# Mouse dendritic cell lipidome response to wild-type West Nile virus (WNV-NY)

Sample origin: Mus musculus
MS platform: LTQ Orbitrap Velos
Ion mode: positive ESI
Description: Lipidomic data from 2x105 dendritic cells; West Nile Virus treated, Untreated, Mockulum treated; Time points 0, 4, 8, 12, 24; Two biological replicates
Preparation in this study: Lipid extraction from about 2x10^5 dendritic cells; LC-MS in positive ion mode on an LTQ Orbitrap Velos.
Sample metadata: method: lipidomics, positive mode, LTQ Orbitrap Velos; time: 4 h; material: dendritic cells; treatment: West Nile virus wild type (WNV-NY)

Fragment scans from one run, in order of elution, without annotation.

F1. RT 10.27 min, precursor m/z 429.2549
211.147 / 3
219.171 / 100
318.980 / 16
341.067 / 34
342.106 / 2
383.356 / 4
397.377 / 3
411.360 / 14
412.343 / 6

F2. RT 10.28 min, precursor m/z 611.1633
147.118 / 22
161.134 / 2
163.017 / 11
189.165 / 3
239.049 / 8
260.995 / 6
295.112 / 5
392.994 / 11
423.005 / 100
443.181 / 2
499.037 / 7
499.244 / 9
525.089 / 3
555.100 / 35
611.163 / 33

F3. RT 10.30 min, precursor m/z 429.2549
175.019 / 2
211.164 / 3
219.131 / 100
257.240 / 2
318.926 / 17
330.334 / 2
340.998 / 40
353.190 / 2
369.285 / 4
373.259 / 2
383.363 / 6
384.265 / 3
393.426 / 2
397.241 / 4
411.235 / 19
412.164 / 4

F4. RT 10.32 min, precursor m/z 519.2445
287.122 / 9
300.247 / 16
348.223 / 9
393.109 / 23
401.137 / 8
427.823 / 7
433.248 / 8
444.752 / 11
449.272 / 53
456.362 / 23
459.152 / 17
463.114 / 8
475.724 / 9
477.006 / 8
484.374 / 22
487.149 / 15
488.373 / 10
491.439 / 15
501.477 / 100
502.311 / 83
507.284 / 20
511.056 / 9

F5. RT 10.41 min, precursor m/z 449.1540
99.027 / 3
131.101 / 2
147.118 / 4
165.033 / 4
260.995 / 25
337.027 / 51
353.189 / 5
354.194 / 30
355.197 / 8
392.151 / 17
393.090 / 100
393.144 / 6
437.817 / 2
449.152 / 33

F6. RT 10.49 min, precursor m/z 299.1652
111.120 / 3
185.136 / 10
187.124 / 5
225.199 / 3
227.147 / 13
239.215 / 5
243.148 / 32
245.291 / 3
253.203 / 15
255.216 / 2
263.199 / 9
267.195 / 9
268.284 / 4
271.237 / 10
280.260 / 5
281.275 / 100
282.304 / 13
283.146 / 2

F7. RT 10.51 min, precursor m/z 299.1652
185.152 / 9
187.124 / 3
199.060 / 4
207.147 / 6
225.232 / 3
227.118 / 14
239.268 / 3
243.078 / 21
253.141 / 8
257.196 / 2
263.250 / 6
264.304 / 3
267.193 / 4
271.240 / 8
280.335 / 6
281.258 / 100
282.218 / 11

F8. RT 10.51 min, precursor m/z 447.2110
95.027 / 1
161.075 / 1
165.033 / 8
241.065 / 3
297.129 / 6
335.085 / 1
353.192 / 41
354.195 / 3
391.148 / 24
392.152 / 1
447.212 / 100

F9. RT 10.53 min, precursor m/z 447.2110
297.145 / 3
335.090 / 3
353.224 / 69
391.133 / 100
391.775 / 5

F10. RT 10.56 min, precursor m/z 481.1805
387.176 / 3
395.107 / 23
425.104 / 66
433.151 / 3
451.149 / 100

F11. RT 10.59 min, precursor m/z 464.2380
117.012 / 4
136.127 / 3
165.033 / 15
183.043 / 41
194.059 / 11
212.070 / 7
229.005 / 100
245.125 / 3
258.031 / 8
275.010 / 11
276.016 / 4
325.019 / 3
352.047 / 3
353.180 / 2
361.099 / 4
379.112 / 15
391.149 / 2
407.106 / 9
408.108 / 30
417.163 / 24
433.098 / 2
435.173 / 53

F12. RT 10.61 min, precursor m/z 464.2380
165.096 / 3
194.076 / 3
194.952 / 11
228.990 / 8
257.202 / 3
257.940 / 24
313.110 / 6
401.350 / 2
407.122 / 17
408.100 / 66
409.051 / 13
417.250 / 5
419.329 / 5
432.206 / 3
433.151 / 12
435.178 / 100
446.285 / 12
447.263 / 21
455.140 / 6
455.872 / 2

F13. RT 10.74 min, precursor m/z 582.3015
387.197 / 3
395.105 / 10
425.116 / 13
451.169 / 25
481.180 / 100

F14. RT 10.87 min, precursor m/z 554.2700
239.033 / 4
271.267 / 4
423.016 / 6
427.444 / 4
428.950 / 5
440.251 / 2
454.391 / 2
456.043 / 4
469.161 / 4
471.482 / 5
479.373 / 5
491.376 / 3
492.140 / 2
499.014 / 100
501.241 / 3
504.150 / 4
509.364 / 45
510.279 / 7
519.393 / 5
525.278 / 4
536.380 / 22
537.380 / 22

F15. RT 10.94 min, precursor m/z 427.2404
225.113 / 5
245.205 / 4
265.239 / 14
311.240 / 5
336.737 / 6
337.403 / 10
340.171 / 5
351.276 / 7
355.359 / 63
356.203 / 4
364.325 / 6
367.316 / 8
371.191 / 7
381.235 / 20
382.249 / 8
383.387 / 5
385.367 / 8
395.238 / 20
397.200 / 12
399.294 / 7
409.334 / 100
410.310 / 18

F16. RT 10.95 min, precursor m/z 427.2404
227.191 / 5
231.276 / 4
243.193 / 4
265.243 / 6
319.368 / 4
323.092 / 5
337.262 / 18
338.689 / 4
355.283 / 72
363.347 / 4
366.927 / 8
381.352 / 14
382.332 / 12
383.344 / 6
385.276 / 7
395.236 / 23
397.210 / 16
398.209 / 4
406.714 / 4
409.368 / 100
410.233 / 24
419.228 / 4

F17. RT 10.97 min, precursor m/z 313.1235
83.084 / 52
174.983 / 24
227.062 / 8
231.079 / 3
257.037 / 100
283.103 / 3
295.188 / 4
296.199 / 3

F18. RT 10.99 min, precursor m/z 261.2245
121.057 / 5
133.133 / 2
135.127 / 8
145.064 / 3
147.081 / 5
149.123 / 12
153.085 / 3
161.051 / 7
163.107 / 16
173.102 / 6
175.133 / 2
177.102 / 8
187.090 / 4
215.145 / 3
233.167 / 5
243.189 / 100

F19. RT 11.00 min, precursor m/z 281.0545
115.069 / 3
135.082 / 3
142.189 / 2
149.169 / 3
151.133 / 2
156.059 / 3
170.205 / 4
179.216 / 4
184.190 / 5
189.227 / 3
198.239 / 4
207.127 / 2
211.153 / 4
221.194 / 3
225.140 / 4
245.206 / 41
246.297 / 37
249.157 / 8
262.274 / 4
263.256 / 100
264.242 / 88

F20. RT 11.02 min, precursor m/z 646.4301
243.133 / 5
261.161 / 10
278.215 / 52
313.042 / 20
369.123 / 100
441.276 / 4
503.339 / 6
628.507 / 3
629.463 / 6

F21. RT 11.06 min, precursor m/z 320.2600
147.070 / 3
177.188 / 4
178.225 / 3
179.207 / 4
239.000 / 3
260.202 / 8
278.145 / 2
284.300 / 3
285.292 / 8
288.255 / 8
292.279 / 2
302.293 / 22
303.254 / 100

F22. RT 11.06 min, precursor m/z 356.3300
99.107 / 10
104.108 / 9
108.046 / 17
121.901 / 10
147.119 / 10
187.122 / 9
194.220 / 10
269.134 / 17
270.137 / 63
275.283 / 10
285.011 / 50
286.013 / 100
287.010 / 29
307.158 / 17
325.030 / 9
343.974 / 12

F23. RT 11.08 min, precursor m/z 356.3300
243.044 / 7
264.959 / 8
267.710 / 21
269.006 / 22
270.145 / 42
282.142 / 7
283.128 / 10
284.270 / 20
285.170 / 7
293.165 / 30
297.168 / 10
301.245 / 8
307.138 / 21
310.294 / 16
311.205 / 38
312.968 / 11
321.397 / 8
324.226 / 38
326.127 / 8
338.191 / 54
339.176 / 100
340.025 / 16

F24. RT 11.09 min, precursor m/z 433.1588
91.055 / 1
98.985 / 1
133.103 / 1
147.118 / 9
151.017 / 1
159.082 / 1
161.134 / 1
163.017 / 1
181.028 / 1
189.166 / 2
215.145 / 2
223.054 / 3
226.989 / 1
245.000 / 17
279.117 / 3
321.032 / 7
377.095 / 11
433.159 / 100

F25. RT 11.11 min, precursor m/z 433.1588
159.020 / 2
215.126 / 11
223.019 / 11
227.012 / 3
244.975 / 15
271.205 / 3
279.085 / 32
321.029 / 41
335.184 / 9
377.099 / 100
377.961 / 2
415.283 / 3

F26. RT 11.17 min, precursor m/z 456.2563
157.184 / 6
223.195 / 7
269.935 / 6
271.772 / 7
278.913 / 6
313.119 / 14
320.788 / 7
322.230 / 8
341.852 / 8
346.086 / 7
392.271 / 10
410.281 / 100
412.297 / 16
413.484 / 7
414.101 / 7
421.241 / 8
438.275 / 9
451.702 / 6

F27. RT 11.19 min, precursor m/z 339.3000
95.087 / 23
109.102 / 31
170.120 / 19
210.115 / 100
249.188 / 85
251.093 / 16
265.168 / 16
267.198 / 26
275.238 / 24
277.219 / 21
280.267 / 19
283.157 / 20
294.249 / 20
303.234 / 37
303.273 / 20
307.154 / 20
307.192 / 19
311.311 / 49
321.208 / 30
321.246 / 64
321.281 / 67
322.277 / 20

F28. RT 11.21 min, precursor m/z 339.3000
210.239 / 2
249.164 / 4
255.239 / 4
265.269 / 2
267.216 / 7
276.212 / 8
279.249 / 3
280.329 / 3
283.100 / 4
293.306 / 5
294.242 / 100
295.047 / 4
297.198 / 3
303.329 / 5
307.147 / 14
311.383 / 6
321.211 / 51
322.253 / 8
323.267 / 2

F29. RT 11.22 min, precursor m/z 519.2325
151.053 / 1
165.033 / 1
181.028 / 2
203.085 / 3
233.096 / 39
251.107 / 1
283.112 / 1
313.123 / 4
331.134 / 2
369.186 / 13
387.197 / 3
407.106 / 1
463.169 / 46
519.233 / 100

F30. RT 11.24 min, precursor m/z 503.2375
133.043 / 9
151.053 / 4
165.033 / 18
241.065 / 4
297.128 / 6
315.139 / 32
353.191 / 87
371.202 / 21
447.174 / 14
503.238 / 100

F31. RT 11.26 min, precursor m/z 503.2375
315.080 / 58
353.163 / 91
371.176 / 100
372.130 / 2
447.152 / 38
458.329 / 3
485.465 / 4
486.346 / 3

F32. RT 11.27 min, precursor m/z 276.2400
105.071 / 3
107.087 / 3
119.087 / 5
121.102 / 6
133.103 / 4
135.118 / 8
147.118 / 8
149.134 / 10
159.119 / 4
161.134 / 25
163.150 / 10
171.119 / 5
173.134 / 4
175.114 / 3
175.150 / 28
185.135 / 3
189.129 / 3
217.198 / 15
231.213 / 12
241.198 / 32
258.224 / 4
259.208 / 100

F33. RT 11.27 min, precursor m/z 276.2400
135.039 / 2
161.032 / 5
163.124 / 2
175.110 / 6
217.150 / 3
231.183 / 2
241.179 / 18
258.183 / 13
259.160 / 100
259.962 / 2

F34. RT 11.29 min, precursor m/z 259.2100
145.092 / 5
147.134 / 3
157.142 / 2
159.067 / 7
161.108 / 10
171.074 / 6
173.202 / 4
175.130 / 39
185.101 / 5
189.095 / 11
199.124 / 2
203.170 / 2
215.197 / 3
231.167 / 26
241.187 / 100

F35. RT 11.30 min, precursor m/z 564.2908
181.028 / 2
203.085 / 4
233.096 / 36
313.123 / 3
331.133 / 3
369.186 / 13
387.197 / 3
463.169 / 43
519.232 / 100

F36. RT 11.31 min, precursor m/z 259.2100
145.123 / 4
147.134 / 2
159.166 / 7
161.074 / 11
171.077 / 8
173.055 / 5
175.094 / 36
185.137 / 4
189.160 / 9
199.167 / 2
203.152 / 3
213.184 / 2
215.133 / 3
217.092 / 3
231.162 / 25
241.143 / 100

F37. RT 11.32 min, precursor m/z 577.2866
98.087 / 5
128.071 / 13
324.991 / 13
325.990 / 5
369.189 / 7
451.067 / 5
457.086 / 12
489.112 / 14
513.150 / 31
519.232 / 100
521.138 / 25
544.088 / 6
545.175 / 33
577.280 / 16

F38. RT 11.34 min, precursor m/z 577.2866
519.272 / 100
520.171 / 3
521.117 / 15
535.265 / 3
545.197 / 23
559.452 / 8
560.432 / 2
568.838 / 3

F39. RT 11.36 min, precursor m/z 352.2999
186.078 / 11
196.180 / 7
232.896 / 14
249.297 / 8
252.193 / 6
268.028 / 7
278.089 / 13
279.103 / 21
280.349 / 19
281.287 / 10
294.180 / 100
296.193 / 34
296.929 / 11
298.229 / 11
306.343 / 9
307.326 / 32
311.272 / 12
316.254 / 44
320.193 / 21
324.224 / 26
334.294 / 96
335.363 / 95

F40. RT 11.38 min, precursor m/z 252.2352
81.064 / 3
109.150 / 3
128.150 / 3
137.106 / 3
151.113 / 12
168.020 / 4
180.212 / 6
192.182 / 9
193.149 / 3
194.021 / 11
196.042 / 38
196.859 / 6
206.211 / 10
210.203 / 6
216.237 / 5
217.158 / 20
220.215 / 9
221.026 / 4
233.180 / 12
234.181 / 67
235.098 / 100
236.245 / 5

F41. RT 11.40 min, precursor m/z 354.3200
91.983 / 4
103.077 / 100
165.032 / 9
169.126 / 4
193.913 / 3
332.780 / 4

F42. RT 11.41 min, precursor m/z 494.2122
197.895 / 18
272.757 / 16
393.093 / 38
394.219 / 18
449.218 / 100
458.546 / 16

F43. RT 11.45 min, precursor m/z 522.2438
233.096 / 3
289.028 / 2
303.170 / 4
337.027 / 10
393.090 / 98
395.102 / 3
421.122 / 81
449.153 / 21
451.169 / 6
465.172 / 3
477.184 / 100
480.201 / 3
522.248 / 7

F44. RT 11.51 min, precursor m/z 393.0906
141.071 / 3
151.017 / 6
163.017 / 9
175.017 / 6
227.049 / 4
239.049 / 8
337.027 / 100
393.091 / 60

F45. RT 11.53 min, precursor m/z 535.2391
114.884 / 6
122.137 / 6
206.828 / 7
208.149 / 7
215.917 / 6
225.893 / 6
235.929 / 7
256.763 / 6
294.271 / 7
340.882 / 6
369.177 / 8
395.114 / 6
397.141 / 7
411.100 / 69
448.212 / 9
467.164 / 100
532.072 / 6

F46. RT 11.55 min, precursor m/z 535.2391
349.285 / 5
369.276 / 6
403.211 / 4
411.221 / 6
429.298 / 4
434.388 / 5
448.328 / 15
459.398 / 5
467.226 / 100
475.345 / 7
477.580 / 5
479.404 / 18
481.572 / 14
490.446 / 6
491.164 / 5
499.396 / 7
503.202 / 21
507.871 / 6
516.767 / 15
517.496 / 43
518.261 / 30
526.393 / 4

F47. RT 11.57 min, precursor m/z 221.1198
95.022 / 5
109.089 / 9
117.080 / 8
124.114 / 4
125.095 / 6
133.098 / 8
137.115 / 6
142.975 / 16
149.069 / 9
151.083 / 10
157.041 / 6
161.122 / 31
163.062 / 9
165.071 / 100
175.104 / 14
175.976 / 17
177.168 / 14
179.140 / 76
185.132 / 16
191.995 / 3
193.129 / 43
202.243 / 4

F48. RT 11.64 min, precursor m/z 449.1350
98.985 / 1
99.027 / 21
147.118 / 7
159.022 / 1
161.134 / 1
166.994 / 1
178.995 / 2
181.010 / 2
189.165 / 1
197.005 / 8
223.054 / 1
242.967 / 2
257.043 / 2
260.978 / 11
279.117 / 1
313.106 / 2
337.004 / 3
337.037 / 2
354.195 / 1
369.169 / 4
393.068 / 7
449.136 / 100

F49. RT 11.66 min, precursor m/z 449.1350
98.985 / 8
196.981 / 15
239.002 / 3
242.974 / 4
257.085 / 5
261.036 / 3
279.128 / 2
313.093 / 5
335.197 / 5
337.030 / 17
354.209 / 4
369.164 / 12
392.180 / 9
393.097 / 100
393.978 / 2
431.350 / 3

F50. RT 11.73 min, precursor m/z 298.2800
97.133 / 3
111.134 / 3
149.176 / 4
151.154 / 2
165.188 / 4
179.121 / 3
189.162 / 2
193.178 / 3
197.175 / 3
207.143 / 3
208.165 / 3
225.152 / 29
226.178 / 59
243.280 / 2
244.204 / 7
245.226 / 23
262.235 / 3
263.233 / 62
268.280 / 2
280.281 / 100
281.233 / 78

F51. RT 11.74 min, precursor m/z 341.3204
112.091 / 3
180.115 / 8
182.064 / 3
196.066 / 46
199.062 / 4
223.182 / 8
251.100 / 7
252.180 / 4
269.041 / 6
275.297 / 3
277.307 / 6
278.202 / 100
279.132 / 3
281.279 / 3
293.191 / 39
294.275 / 5
295.220 / 6
296.191 / 31
297.177 / 3
309.117 / 3
323.236 / 48
324.144 / 19

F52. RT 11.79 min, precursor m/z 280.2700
142.125 / 2
149.120 / 2
165.148 / 4
170.135 / 3
179.178 / 4
184.185 / 3
198.176 / 3
224.159 / 3
244.232 / 4
245.241 / 41
262.271 / 10
263.225 / 100
263.923 / 2

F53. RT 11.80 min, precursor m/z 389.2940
233.176 / 3
297.234 / 3
305.312 / 4
315.295 / 3
319.215 / 3
326.332 / 6
327.357 / 3
329.307 / 5
330.251 / 4
333.141 / 12
343.258 / 7
344.245 / 17
345.208 / 3
347.328 / 4
353.259 / 7
357.271 / 11
358.337 / 5
361.166 / 6
371.262 / 100
372.331 / 29
373.306 / 4
381.184 / 3

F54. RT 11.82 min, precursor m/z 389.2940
135.022 / 3
195.044 / 5
263.162 / 3
269.112 / 4
279.274 / 4
287.221 / 3
301.189 / 5
315.180 / 8
317.118 / 4
326.313 / 14
331.172 / 4
332.150 / 4
333.270 / 19
343.308 / 13
344.276 / 24
345.285 / 4
353.404 / 16
357.186 / 13
361.257 / 5
371.238 / 100
372.144 / 30
373.165 / 3

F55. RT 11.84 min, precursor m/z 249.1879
119.103 / 5
123.139 / 6
135.047 / 6
139.070 / 6
147.131 / 5
149.064 / 5
151.105 / 5
153.115 / 11
161.118 / 7
165.110 / 8
175.161 / 10
179.157 / 6
189.143 / 24
193.130 / 27
203.114 / 31
207.094 / 17
213.145 / 11
214.155 / 8
217.136 / 24
221.091 / 20
231.152 / 100
232.165 / 21

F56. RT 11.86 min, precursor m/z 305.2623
89.063 / 13
99.073 / 6
133.109 / 7
135.143 / 5
149.141 / 5
151.173 / 38
175.086 / 5
179.133 / 13
181.119 / 5
217.011 / 29
219.189 / 6
231.217 / 5
243.229 / 9
245.222 / 7
248.241 / 7
249.167 / 57
259.264 / 19
263.212 / 11
273.104 / 34
277.163 / 26
287.244 / 100
288.301 / 49

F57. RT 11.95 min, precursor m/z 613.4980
283.086 / 10
318.277 / 100
354.872 / 12
356.096 / 31
357.099 / 51
358.130 / 39
359.094 / 21
369.280 / 12
414.157 / 9
499.405 / 12
550.377 / 16
554.252 / 9
556.608 / 19
557.363 / 68
568.463 / 15
577.556 / 9
578.383 / 9
582.300 / 10
595.296 / 47
596.315 / 66
597.055 / 21
604.846 / 14

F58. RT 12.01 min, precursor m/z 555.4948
278.270 / 4
499.193 / 4
503.429 / 7
520.513 / 20
521.502 / 25
537.420 / 4
538.517 / 100
539.539 / 3
555.498 / 34

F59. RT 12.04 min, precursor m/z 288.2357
88.047 / 2
106.131 / 21
139.030 / 3
177.022 / 2
178.063 / 5
199.255 / 2
204.097 / 3
216.222 / 3
227.228 / 16
228.092 / 3
229.105 / 4
245.287 / 7
246.179 / 3
252.164 / 3
259.253 / 7
260.125 / 3
269.306 / 18
270.216 / 18
271.223 / 100

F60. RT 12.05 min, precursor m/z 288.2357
106.141 / 20
177.013 / 3
204.169 / 2
226.172 / 2
227.162 / 10
232.093 / 3
242.267 / 2
244.116 / 4
246.224 / 5
251.996 / 3
253.278 / 3
256.224 / 3
260.216 / 3
269.298 / 8
270.242 / 23
271.169 / 100

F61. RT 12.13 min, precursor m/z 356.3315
186.190 / 12
225.116 / 7
238.281 / 12
256.127 / 7
267.146 / 8
268.078 / 27
274.132 / 21
283.220 / 13
293.214 / 15
296.214 / 33
299.277 / 35
300.198 / 32
311.311 / 45
312.239 / 6
320.306 / 11
321.309 / 13
323.318 / 6
324.125 / 30
326.209 / 8
338.269 / 100
339.232 / 51
340.062 / 6

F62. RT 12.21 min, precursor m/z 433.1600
146.984 / 2
159.090 / 2
215.110 / 11
222.962 / 14
244.935 / 14
271.238 / 2
279.052 / 34
320.986 / 43
322.918 / 3
335.121 / 7
377.094 / 100
415.409 / 2

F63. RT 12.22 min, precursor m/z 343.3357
183.137 / 3
186.240 / 2
243.117 / 8
253.239 / 6
271.212 / 26
271.985 / 5
279.118 / 4
280.290 / 100
283.267 / 3
287.302 / 4
297.363 / 3
298.280 / 11
299.270 / 4
311.237 / 5
313.126 / 10
314.060 / 2
315.275 / 3
325.308 / 31
326.309 / 14
327.181 / 3
